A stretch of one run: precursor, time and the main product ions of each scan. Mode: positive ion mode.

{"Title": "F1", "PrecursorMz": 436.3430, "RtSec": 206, "productMz": [436.3424, 419.3712, 418.3494, 395.1014, 391.2842, 390.0498, 378.2050, 377.1476, 377.1281, 279.1862, 279.1545, 261.1534, 261.0464, 195.1193, 188.9865, 167.0322, 149.0228, 113.1345, 88.1202, 71.0920, 71.0853], "height": [1000, 23, 8, 26, 580, 11, 11, 14, 25, 6, 80, 35, 15, 11, 8, 100, 470, 20, 7, 12, 15]}

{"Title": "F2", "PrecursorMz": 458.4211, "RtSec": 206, "productMz": [458.4272, 441.3607, 441.3201, 441.3017, 440.3839, 423.3577, 423.3194, 413.3026, 412.3520, 398.2924, 366.4217, 366.4023, 315.1752, 227.1195, 217.1927, 212.2374, 153.0161, 88.1138, 69.0766, 59.0621, 58.0664], "height": [1000, 20, 60, 53, 20, 221, 13, 13, 52, 25, 106, 37, 128, 38, 19, 19, 24, 613, 11, 32, 10]}

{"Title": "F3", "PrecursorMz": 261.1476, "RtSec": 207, "productMz": [246.1377, 233.1343, 226.1834, 159.9996, 159.0298, 158.9926, 140.0028, 99.9809, 99.9744, 98.9773], "height": [149, 145, 499, 60, 299, 145, 408, 237, 142, 1000]}

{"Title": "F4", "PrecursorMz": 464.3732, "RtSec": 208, "productMz": [464.3676, 447.3997, 447.3625, 447.3378, 447.2214, 447.1060, 446.3917, 446.3673, 446.3085, 429.2007, 429.0934, 423.3237, 418.2953, 417.3223, 408.2786, 405.2172, 389.2607, 382.3025, 343.0225, 342.9966, 341.0275, 297.2896, 226.2381, 223.0586, 223.0491, 177.0939, 149.0203, 102.1338, 88.1160, 74.0976, 73.0803, 59.0614], "height": [1000, 37, 29, 7, 7, 34, 11, 60, 26, 11, 25, 418, 14, 14, 29, 12, 14, 7, 16, 6, 20, 9, 5, 9, 8, 14, 11, 14, 33, 334, 6, 5]}

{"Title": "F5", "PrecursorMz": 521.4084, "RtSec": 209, "productMz": [504.3773, 476.3494, 458.3336, 430.3026, 266.2845], "height": [1000, 154, 20, 21, 29]}

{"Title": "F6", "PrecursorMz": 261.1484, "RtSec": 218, "productMz": [244.1352, 201.0239, 197.0920, 160.0331, 159.9996, 159.0312, 158.9990, 141.0177, 99.9853, 99.9754, 98.9764], "height": [268, 61, 120, 163, 136, 54, 209, 102, 43, 129, 1000]}

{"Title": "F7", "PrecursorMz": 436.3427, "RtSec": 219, "productMz": [436.3406, 419.3740, 419.2841, 401.3386, 401.2946, 401.2006, 395.3020, 391.2831, 385.3381, 383.3289, 378.2532, 377.2136, 377.1334, 377.1039, 367.3324, 365.3248, 352.1929, 313.3037, 282.3206, 279.1582, 261.1516, 261.0427, 217.0497, 195.1243, 177.1152, 167.0316, 151.0968, 149.0229, 133.0893, 113.1347, 89.0600, 71.0855, 60.0618, 59.0620, 57.0697], "height": [1000, 397, 12, 32, 14, 18, 6, 556, 7, 25, 6, 6, 36, 6, 9, 12, 6, 11, 11, 77, 27, 15, 7, 27, 9, 95, 6, 403, 23, 20, 15, 7, 7, 23, 9]}

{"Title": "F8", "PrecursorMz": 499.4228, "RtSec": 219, "productMz": [499.4250, 482.3693, 464.3992, 464.3367, 458.2982, 458.2679, 457.2925, 413.2692, 404.3690, 381.2981, 373.9735, 354.2965, 324.2138, 295.1853, 285.1634, 221.1199, 148.0379, 116.0722, 109.0776, 59.0613], "height": [1000, 27, 13, 34, 22, 20, 20, 19, 13, 30, 56, 23, 45, 16, 21, 15, 19, 13, 51, 162]}

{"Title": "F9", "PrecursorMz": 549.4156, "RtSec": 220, "productMz": [549.4144, 541.4075, 540.9012, 532.4199, 532.3920, 532.3733, 532.3078, 532.2762, 513.1868, 504.3710, 489.2468, 414.7600, 406.2478, 398.2124, 385.3654, 377.1163, 355.7991, 353.2168, 341.3350, 317.1056, 297.3132, 265.1638, 221.1362, 204.9808, 199.1236, 177.1115, 155.0968, 133.0856, 131.0686, 119.0861, 97.1025, 89.0588, 73.0671, 71.0844, 59.0624], "height": [1000, 9, 315, 34, 13, 23, 9, 61, 12, 41, 142, 14, 34, 13, 27, 21, 11, 6, 27, 45, 8, 9, 24, 22, 11, 38, 7, 54, 12, 8, 6, 35, 6, 9, 6]}

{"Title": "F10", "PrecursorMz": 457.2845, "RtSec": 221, "productMz": [457.2829, 440.4099, 440.3722, 440.3322, 440.2759, 439.3524, 439.3287, 439.2740, 423.2461, 416.2827, 415.2704, 401.2240, 397.2911, 397.2480, 397.2121, 383.1721, 375.2550, 359.9581, 345.1635, 337.2401, 324.3260, 323.2593, 323.2253, 310.2503, 304.1524, 285.1747, 231.1160, 216.9435, 198.9971, 177.1595, 173.0400, 155.0307, 88.1127, 69.0721, 59.0619], "height": [1000, 9, 9, 6, 16, 12, 6, 9, 6, 13, 21, 131, 218, 13, 12, 6, 34, 8, 39, 8, 16, 9, 567, 8, 8, 26, 7, 9, 8, 6, 21, 6, 23, 6, 34]}

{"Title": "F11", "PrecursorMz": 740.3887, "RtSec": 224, "productMz": [740.3931, 723.4592, 704.1956, 680.2814, 680.2114, 680.1522, 557.4593, 522.2806, 462.3261, 414.2557, 304.0994, 88.1125], "height": [1000, 10, 7, 7, 7, 15, 13, 9, 10, 6, 8, 105]}

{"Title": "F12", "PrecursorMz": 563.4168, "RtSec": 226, "productMz": [563.4205, 561.6251, 546.4429, 545.3843, 528.4105, 528.3838, 518.3957, 503.2666, 503.0592, 501.3196, 413.2670, 285.1646, 229.0994, 187.1165, 173.0734, 88.1169, 59.0630], "height": [1000, 13, 5, 10, 10, 7, 161, 7, 10, 10, 9, 69, 6, 6, 34, 20, 107]}

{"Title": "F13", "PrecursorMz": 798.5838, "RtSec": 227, "productMz": [798.5728, 414.2692, 413.2700, 408.3118, 391.2821, 279.1587, 261.1470, 167.0328, 149.0227, 113.1324], "height": [211, 22, 20, 42, 1000, 63, 26, 39, 135, 15]}

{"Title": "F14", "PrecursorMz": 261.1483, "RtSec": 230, "productMz": [244.1326, 202.1879, 201.0596, 159.0301, 141.0393, 141.0041, 139.9982, 99.9760, 98.9756, 93.0707, 71.9576], "height": [78, 142, 212, 346, 356, 474, 148, 324, 1000, 193, 42]}

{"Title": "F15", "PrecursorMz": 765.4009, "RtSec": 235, "productMz": [765.4017, 748.3745, 542.2069, 486.1447, 478.2372, 378.1829, 322.1191, 294.0888], "height": [197, 1000, 291, 41, 10, 45, 21, 29]}

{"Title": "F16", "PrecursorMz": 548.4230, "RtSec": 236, "productMz": [531.4061, 531.3695, 531.3015, 531.2747, 531.2533, 513.3807, 513.3534, 507.2341, 489.2704, 489.2442, 488.2197, 429.3259, 429.3048, 428.3187, 428.2968, 428.2603, 414.2643, 401.2821, 385.3627, 385.3428, 383.3206, 367.3311, 337.2977, 317.1068, 277.1147, 270.3120, 248.2141, 119.0917, 119.0803, 88.1148, 59.0625], "height": [651, 603, 684, 399, 212, 432, 528, 48, 234, 1000, 78, 88, 322, 88, 131, 88, 43, 467, 83, 485, 290, 325, 156, 541, 71, 395, 67, 116, 150, 80, 635]}

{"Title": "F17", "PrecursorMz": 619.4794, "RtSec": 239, "productMz": [619.4769, 602.4907, 559.2554, 502.1157, 413.2695, 333.9214, 323.2389, 229.1595, 88.1109, 59.0620], "height": [1000, 30, 71, 27, 18, 39, 33, 18, 64, 112]}

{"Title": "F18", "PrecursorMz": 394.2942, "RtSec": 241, "productMz": [394.2927, 282.1662, 281.1643, 280.1597, 264.1620, 263.1512, 262.1557, 170.0412, 169.0385, 168.0367, 167.0355, 152.0305, 151.0280, 150.0267, 149.0225, 121.0295, 115.1378, 114.1379, 113.1328, 72.0906, 71.0868, 58.0785, 57.0747], "height": [1000, 112, 99, 33, 38, 33, 16, 65, 173, 95, 79, 361, 995, 689, 648, 18, 14, 31, 39, 29, 50, 16, 31]}

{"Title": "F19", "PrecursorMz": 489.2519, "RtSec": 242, "productMz": [489.2502, 487.6818, 377.1576, 377.1223, 335.1198, 317.1053, 291.1365, 291.1293, 273.1169, 265.0114, 204.9805, 188.9867, 169.0862, 160.9897, 99.0920, 97.0726], "height": [1000, 13, 9, 100, 62, 373, 5, 13, 70, 7, 196, 12, 18, 54, 36, 6]}

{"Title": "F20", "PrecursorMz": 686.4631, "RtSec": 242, "productMz": [686.4665, 408.3123, 391.2846, 296.1810, 279.1566, 261.1461, 205.0844, 167.0334, 149.0225, 113.1324, 71.0852], "height": [105, 30, 1000, 16, 425, 38, 99, 90, 338, 27, 13]}

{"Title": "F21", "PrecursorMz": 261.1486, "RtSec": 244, "productMz": [220.0991, 201.0161, 173.1017, 160.0354, 159.0305, 158.9932, 149.0247, 141.0045, 140.0132, 140.0008, 121.0290, 100.9745, 99.9735, 98.9780], "height": [111, 106, 131, 489, 126, 314, 944, 128, 89, 108, 27, 25, 208, 1000]}

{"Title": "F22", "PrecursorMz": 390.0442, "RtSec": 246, "productMz": [373.3351, 373.3181, 373.3044, 373.1839, 355.3123, 355.2976, 355.2500, 355.2018, 311.2966, 279.1758, 279.1567, 261.1550, 260.1990, 167.0343, 150.0280, 149.0221, 131.0583, 130.0616, 129.0487, 113.1305, 71.0890], "height": [53, 188, 59, 71, 17, 52, 189, 52, 569, 122, 384, 44, 64, 340, 90, 1000, 21, 35, 52, 133, 39]}

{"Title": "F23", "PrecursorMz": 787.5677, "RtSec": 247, "productMz": [787.5632, 728.4849, 604.4818, 415.3004, 397.2915, 396.2901, 285.1684, 173.0401], "height": [1000, 13, 28, 14, 791, 14, 62, 21]}

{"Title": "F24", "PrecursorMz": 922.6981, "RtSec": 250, "productMz": [922.6860, 919.7344, 913.9933, 905.9764, 905.5732, 905.4800, 862.6282, 862.4527, 770.3478, 700.5870, 700.5580, 682.5593, 657.2327, 645.5470, 532.4109, 531.4094, 520.5143, 454.1540, 391.2831, 366.1408, 292.1032, 279.1590, 274.0913, 264.2700, 261.1491, 204.0857, 167.0318, 149.0232], "height": [502, 10, 25, 52, 13, 92, 13, 10, 18, 11, 16, 26, 135, 13, 1000, 10, 40, 17, 345, 14, 43, 37, 43, 15, 16, 11, 30, 76]}

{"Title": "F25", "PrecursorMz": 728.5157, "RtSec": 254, "productMz": [728.5263, 711.5954, 711.5510, 669.4507, 561.5166, 391.2781, 263.2413, 245.2218, 219.1736, 184.0730, 149.0243], "height": [1000, 22, 24, 9, 16, 33, 13, 5, 19, 137, 7]}

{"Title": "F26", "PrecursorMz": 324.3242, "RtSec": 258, "productMz": [307.1726, 289.1699, 282.1901, 279.1838, 279.1598, 241.1202, 223.1034, 205.0882, 181.0651, 149.0229, 139.0185, 86.0975, 57.0707], "height": [49, 32, 118, 31, 885, 44, 224, 343, 133, 1000, 33, 110, 35]}

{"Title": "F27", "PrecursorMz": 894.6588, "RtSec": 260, "productMz": [894.6516, 877.5889, 877.4969, 877.3661, 870.0352, 834.4675, 790.4669, 504.3803, 503.1977, 476.3497, 391.2871, 279.1626, 266.2855, 261.1500, 167.0349, 149.0223, 113.1337, 71.0877], "height": [578, 19, 61, 19, 38, 42, 18, 1000, 15, 18, 676, 95, 27, 44, 65, 196, 40, 18]}

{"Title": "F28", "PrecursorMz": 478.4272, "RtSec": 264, "productMz": [461.3521, 443.3834, 394.3409, 385.3444, 371.1021, 361.3188, 355.0733, 309.2000, 281.0542, 223.0688, 221.0817, 88.1131, 88.0773], "height": [1000, 32, 27, 14, 33, 12, 23, 10, 24, 11, 11, 916, 11]}

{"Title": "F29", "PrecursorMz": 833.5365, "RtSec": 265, "productMz": [833.5381, 816.5674, 816.5176, 816.4747, 798.4917, 770.4886, 760.5004, 760.4491, 746.5505, 742.4733, 704.3922, 686.3892, 686.3642, 648.3632, 630.3162, 598.3555, 597.3745, 592.2754, 592.2598, 580.3681, 580.3524, 580.3276, 542.2900, 524.2673, 468.2199, 443.3732, 441.2894, 414.2830, 356.0645, 219.1770, 217.1618, 184.0740, 163.1188, 163.1116, 147.0804], "height": [1000, 12, 87, 18, 24, 6, 18, 213, 12, 29, 131, 14, 13, 19, 5, 123, 5, 5, 12, 5, 19, 25, 12, 26, 17, 9, 11, 23, 6, 99, 6, 10, 5, 19, 5]}

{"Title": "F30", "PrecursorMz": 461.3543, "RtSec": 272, "productMz": [461.3530, 426.3776, 394.3493, 393.3129, 384.3186, 120.0903, 119.0793, 71.0606, 59.0649], "height": [1000, 18, 52, 52, 26, 19, 38, 196, 44]}

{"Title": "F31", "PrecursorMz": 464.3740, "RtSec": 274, "productMz": [464.3773, 447.4030, 447.2645, 429.2503, 423.3323, 423.3142, 419.3239, 377.2316, 313.2980, 297.2843, 279.2060, 275.1569, 263.0659, 249.0593, 195.1312, 195.1165, 181.0040, 179.9982, 178.9994, 166.9796, 165.9858, 151.0955, 149.0212, 127.1490, 89.0616, 88.1121, 83.0826, 74.0981, 71.0839, 59.0667, 57.0735], "height": [820, 993, 130, 1000, 42, 25, 111, 24, 22, 21, 27, 31, 60, 100, 29, 36, 126, 25, 16, 24, 21, 20, 30, 14, 12, 15, 19, 330, 26, 28, 12]}

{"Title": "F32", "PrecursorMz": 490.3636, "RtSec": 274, "productMz": [490.3640, 473.3179, 462.3423, 462.3214, 444.3098, 434.2962, 417.2575, 361.1942, 305.1628, 305.1284, 252.2652, 249.0718, 149.0247, 100.1119, 88.1140], "height": [1000, 466, 21, 14, 34, 5, 207, 272, 9, 61, 44, 22, 6, 55, 10]}

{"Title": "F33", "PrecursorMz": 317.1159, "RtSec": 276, "productMz": [317.1131, 299.2541, 256.9633, 142.0917, 88.1158, 59.0618], "height": [1000, 14, 254, 29, 35, 57]}

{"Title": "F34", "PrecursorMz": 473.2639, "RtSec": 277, "productMz": [473.2635, 417.2552, 413.2868, 413.2588, 361.1894, 305.1316, 249.0703, 59.0622], "height": [492, 889, 35, 81, 1000, 397, 148, 99]}

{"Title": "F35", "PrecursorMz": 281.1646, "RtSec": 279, "productMz": [281.1650, 207.0907, 206.0920, 205.0860, 155.0807, 151.0279, 150.0267, 149.0233, 123.0310, 122.0320, 121.0243, 95.0423, 84.0817], "height": [172, 187, 80, 34, 12, 1000, 816, 542, 18, 34, 32, 13, 18]}

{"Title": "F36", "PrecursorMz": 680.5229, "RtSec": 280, "productMz": [680.5178, 678.2047, 622.3173, 621.3103, 565.2466, 509.1797, 453.1211, 335.1758, 184.0729, 60.0656, 59.0629], "height": [1000, 55, 24, 666, 88, 100, 25, 24, 537, 48, 480]}

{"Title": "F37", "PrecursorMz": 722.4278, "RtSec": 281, "productMz": [722.4294, 720.1237, 621.3105, 565.2398, 509.1871, 184.0711, 102.1284, 101.1081], "height": [1000, 10, 322, 10, 18, 7, 219, 8]}

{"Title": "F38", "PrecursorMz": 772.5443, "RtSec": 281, "productMz": [772.5475, 754.5394, 713.4747, 589.5220, 589.4824, 441.2324, 184.0723], "height": [1000, 148, 50, 6, 57, 6, 100]}

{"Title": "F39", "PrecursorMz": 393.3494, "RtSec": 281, "productMz": [393.3499, 311.2662, 281.1651, 280.1660, 279.1627, 262.1483, 255.2129, 241.2027, 227.1769, 197.1295, 187.1448, 175.1464, 173.1404, 169.0378, 168.0364, 167.0333, 159.1129, 151.1076, 151.0297, 150.0253, 149.0500, 149.0231, 145.0969, 122.0409, 121.0299, 114.1345, 113.1347, 109.0986, 72.0874, 71.0891, 71.0831, 57.0747], "height": [656, 33, 158, 51, 32, 11, 45, 11, 36, 27, 32, 31, 25, 133, 160, 109, 36, 12, 566, 1000, 12, 851, 17, 26, 25, 34, 33, 20, 16, 38, 12, 43]}

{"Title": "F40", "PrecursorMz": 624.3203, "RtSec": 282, "productMz": [624.3191, 622.3147, 568.2573, 567.2493, 566.4643, 566.2430, 512.1945, 511.1962, 510.1832, 456.1240, 455.1277, 454.1278, 435.1606, 434.1601, 399.0603, 338.1879, 337.1803, 336.1809, 299.1387, 282.1255, 281.1173, 280.1151, 279.1197, 273.2153, 272.2088, 271.2097, 225.0574, 224.0533, 223.0488, 216.1467, 215.1407], "height": [1000, 6, 131, 45, 7, 6, 122, 101, 20, 21, 26, 18, 10, 5, 7, 10, 16, 19, 7, 8, 8, 15, 7, 8, 12, 5, 12, 10, 12, 6, 6]}

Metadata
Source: Homo sapiens
Treatment: oleic acid 200 uM
Material: cultured hepatoma cells
Genotype: PPP1R3B knockdown (shRNA 2640)
Method: positive mode QTOF lipidomics
Medium: delipidated serum DMEM
Time: 24 h
Strain: HuH-7 Lok
Title: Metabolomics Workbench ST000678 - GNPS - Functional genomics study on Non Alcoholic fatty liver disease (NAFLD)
